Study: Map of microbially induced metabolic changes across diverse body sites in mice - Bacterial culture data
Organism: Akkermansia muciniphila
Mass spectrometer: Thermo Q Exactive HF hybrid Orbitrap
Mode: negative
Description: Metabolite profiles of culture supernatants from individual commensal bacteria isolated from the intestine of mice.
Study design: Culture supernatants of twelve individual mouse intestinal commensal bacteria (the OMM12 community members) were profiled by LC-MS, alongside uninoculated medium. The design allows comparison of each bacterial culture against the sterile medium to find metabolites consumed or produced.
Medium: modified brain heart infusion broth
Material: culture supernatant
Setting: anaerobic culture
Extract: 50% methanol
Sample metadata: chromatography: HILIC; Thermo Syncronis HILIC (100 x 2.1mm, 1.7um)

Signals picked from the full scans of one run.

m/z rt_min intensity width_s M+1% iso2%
259.107 1.08 1.2e4 6 - -
171.830 1.09 1.5e4 20 - -
290.175 1.09 1.2e4 10 21 -
73.029 1.10 2.0e4 9 - -
186.065 1.10 1.8e4 10 - -
100.926 1.10 1.7e4 4 - -
179.055 1.12 9.0e4 9 6 -
84.009 1.12 3.5e4 7 - -
113.024 1.12 2.8e4 14 - -
115.039 1.12 2.7e4 9 - -
186.159 1.12 2.1e4 6 - -
111.041 1.12 2.0e4 11 - -
254.100 1.13 7.9e4 10 - -
286.037 1.13 7.6e4 9 - -
90.009 1.13 5.7e4 5 - -
428.184 1.13 4.2e4 10 17 -
395.214 1.13 2.7e4 8 23 -
100.952 1.13 2.7e4 11 - -
151.947 1.13 2.5e4 11 - -
315.040 1.13 2.0e4 10 14 -
298.139 1.13 1.7e4 7 12 -
187.110 1.13 1.3e4 9 - -
130.087 1.14 6.6e4 11 5 -
146.927 1.14 1.8e4 6 - -
331.035 1.14 1.5e4 8 - -
269.035 1.14 1.4e4 8 - -
110.998 1.14 1.3e4 4 - -
111.041 1.14 1.2e4 8 - -
133.050 1.14 1.2e4 10 - -
373.232 1.15 8.3e4 6 20 2
83.025 1.15 3.8e4 5 - -
97.029 1.15 1.2e4 9 - -
271.129 1.17 2.4e4 11 - -
346.953 1.17 2.0e4 8 12 102
354.024 1.17 1.7e4 7 - -
305.011 1.17 1.6e4 11 - -
270.074 1.17 1.2e4 9 - -
84.009 1.18 4.3e4 6 - -
440.968 1.18 1.6e4 8 18 -
131.034 1.19 5.9e4 11 5 -
276.123 1.19 1.4e4 8 - -
146.927 1.23 1.7e4 6 - -
161.045 1.27 3.9e4 15 - -
262.143 1.27 2.9e4 8 19 -
84.009 1.28 3.1e4 3 - -
100.926 1.28 2.1e4 20 - -
144.996 1.28 1.9e4 7 - -
111.008 1.31 1.8e4 5 - -
244.920 1.31 1.4e4 8 - -
212.038 1.32 1.7e4 8 - -
111.045 1.32 1.3e4 8 - -
108.045 1.33 1.5e4 6 - -
186.022 1.34 7.2e4 7 8 5
142.032 1.34 6.4e4 6 9 4
328.808 1.34 4.3e4 21 22 12
84.009 1.34 4.0e4 4 - -
313.835 1.34 3.9e4 20 - -
241.107 1.34 1.8e4 20 13 -
142.087 1.36 4.9e4 8 9 -
163.897 1.37 1.6e4 17 - -
310.840 1.38 1.8e4 21 - -
202.907 1.38 1.7e4 16 - -
125.060 1.38 1.3e4 8 - -
141.019 1.39 4.2e4 24 - -
212.092 1.39 1.3e4 10 - -
83.025 1.41 4.9e4 21 - -
84.009 1.41 4.4e4 4 - -
287.087 1.42 2.9e4 17 - -
344.123 1.42 2.8e4 11 17 -
241.028 1.42 1.4e4 6 - -
172.061 1.43 2.1e4 8 - -
218.084 1.43 1.9e4 11 - -
212.936 1.43 1.9e4 17 - -
241.082 1.44 1.2e4 17 - -
114.055 1.47 7.4e4 8 5 -
281.123 1.47 4.9e4 16 11 -
154.050 1.47 4.6e4 11 7 -
259.107 1.47 3.0e4 15 15 -
139.944 1.47 1.9e4 22 - -
184.006 1.47 1.7e4 5 - -
100.926 1.48 1.7e4 5 - -
100.952 1.51 3.3e4 4 - -
297.133 1.51 2.9e4 14 19 -
115.943 1.51 2.8e4 4 - -
100.926 1.51 1.7e4 3 - -
144.955 1.51 1.4e4 4 - -
218.048 1.52 5.8e4 8 10 4
234.112 1.52 4.5e4 11 13 -
202.107 1.52 3.9e4 9 10 -
130.050 1.52 1.4e4 19 - -
183.933 1.53 1.1e5 25 3 3
100.914 1.53 4.7e4 3 - -
102.937 1.53 3.8e4 5 - -
115.897 1.53 3.2e4 4 - -
172.055 1.53 2.2e4 3 - -
238.107 1.53 1.8e4 13 - -
215.001 1.53 1.6e4 15 - -
151.039 1.53 1.5e4 7 - -
173.962 1.54 6.0e4 8 - -
100.952 1.54 3.8e4 4 - -
306.093 1.54 3.2e4 26 13 -
333.109 1.54 1.8e4 14 - -
256.058 1.54 1.8e4 9 - -
100.926 1.56 1.8e4 5 - -
157.967 1.56 1.7e4 11 - -
340.009 1.56 1.6e4 9 - -
247.962 1.56 1.3e4 12 - -
299.196 1.56 1.2e4 21 - -
100.914 1.57 5.8e4 4 - -
93.009 1.57 3.4e4 21 - -
470.237 1.57 3.1e4 10 - -
204.040 1.57 3.0e4 9 - -
115.897 1.57 2.9e4 8 - -
230.055 1.57 1.9e4 9 - -
75.008 1.57 1.8e4 4 - -
221.044 1.57 1.7e4 10 - -
185.962 1.57 1.4e4 12 - -
382.196 1.58 2.1e4 16 21 -
279.095 1.58 1.9e4 9 - -
367.183 1.59 8.7e4 9 - -
234.076 1.59 7.6e4 9 - -
100.952 1.59 5.2e4 7 10 -
115.943 1.59 2.6e4 9 - -
144.955 1.59 1.9e4 11 - -
383.157 1.59 1.4e4 8 23 -
190.086 1.59 1.2e4 9 - -
433.192 1.60 1.4e4 7 - -
96.960 1.61 2.3e4 22 - -
128.107 1.62 2.1e4 7 - -
296.064 1.62 1.2e4 12 - -
131.034 1.63 8.4e4 9 6 -
329.055 1.63 6.6e4 10 11 -
343.095 1.63 5.0e4 4 15 -
173.094 1.63 3.7e4 10 12 -
166.053 1.63 3.1e4 28 - -
100.925 1.63 2.5e4 12 - -
289.085 1.63 2.2e4 5 - -
365.077 1.63 2.1e4 4 - -
237.978 1.63 1.7e4 4 - -
368.186 1.63 1.7e4 8 - -
270.027 1.63 1.5e4 10 - -
399.155 1.63 1.5e4 8 - -
131.071 1.63 1.2e4 31 - -
377.173 1.64 9.3e4 5 18 4
184.097 1.64 7.0e4 6 11 -
241.118 1.64 5.9e4 6 14 -
208.073 1.64 4.7e4 9 12 39
332.938 1.64 3.5e4 12 13 96
247.998 1.64 3.4e4 10 - -
269.916 1.64 3.0e4 4 - -
336.932 1.64 1.3e4 10 - -
258.116 1.65 1.5e4 9 - -
191.964 1.65 1.2e4 12 - -
190.964 1.67 1.0e5 14 - -
345.111 1.67 7.1e4 4 14 -
144.066 1.67 5.8e4 6 - -
393.201 1.67 5.4e4 6 24 -
184.061 1.67 3.4e4 14 - -
331.186 1.67 2.4e4 4 - -
257.149 1.67 1.5e4 14 - -
305.113 1.67 1.5e4 21 - -
415.183 1.67 1.2e4 5 - -
137.891 1.67 1.2e4 30 - -
116.995 1.68 1.2e5 3 - -
312.105 1.68 9.0e4 7 15 -
117.042 1.68 5.1e4 4 - -
144.890 1.68 2.0e4 6 - -
128.928 1.68 1.7e4 34 - -
328.079 1.68 1.6e4 5 - -
268.025 1.69 1.4e4 6 - -
271.931 1.71 5.9e4 6 9 -
277.859 1.71 2.7e4 7 - -
279.856 1.71 2.6e4 6 - -
290.123 1.71 1.7e4 6 - -
425.173 1.71 1.3e4 7 - -
290.889 1.71 1.3e4 4 - -
344.077 1.72 1.7e4 7 - -
100.939 1.73 4.3e4 3 - -
303.994 1.73 4.0e4 9 17 -
100.914 1.73 3.8e4 2 - -
100.940 1.73 3.4e4 4 - -
100.941 1.73 3.1e4 3 - -
215.037 1.73 3.0e4 29 - -
100.925 1.73 2.9e4 2 - -
100.942 1.73 2.8e4 4 - -
100.925 1.73 2.7e4 2 - -
100.945 1.73 2.5e4 4 - -
109.933 1.73 2.3e4 24 - -
117.358 1.73 2.2e4 3 - -
74.032 1.75 8.0e4 5 - -
218.948 1.75 7.6e4 10 - -
273.977 1.75 6.0e4 8 - -
116.035 1.75 2.5e4 12 - -
360.105 1.75 2.2e4 9 - -
322.095 1.75 1.9e4 7 - -
98.949 1.75 1.6e4 8 - -
100.012 1.76 7.2e4 15 - -
320.021 1.76 5.8e4 8 - -
75.033 1.76 1.5e4 7 - -
412.051 1.76 1.4e4 4 - -
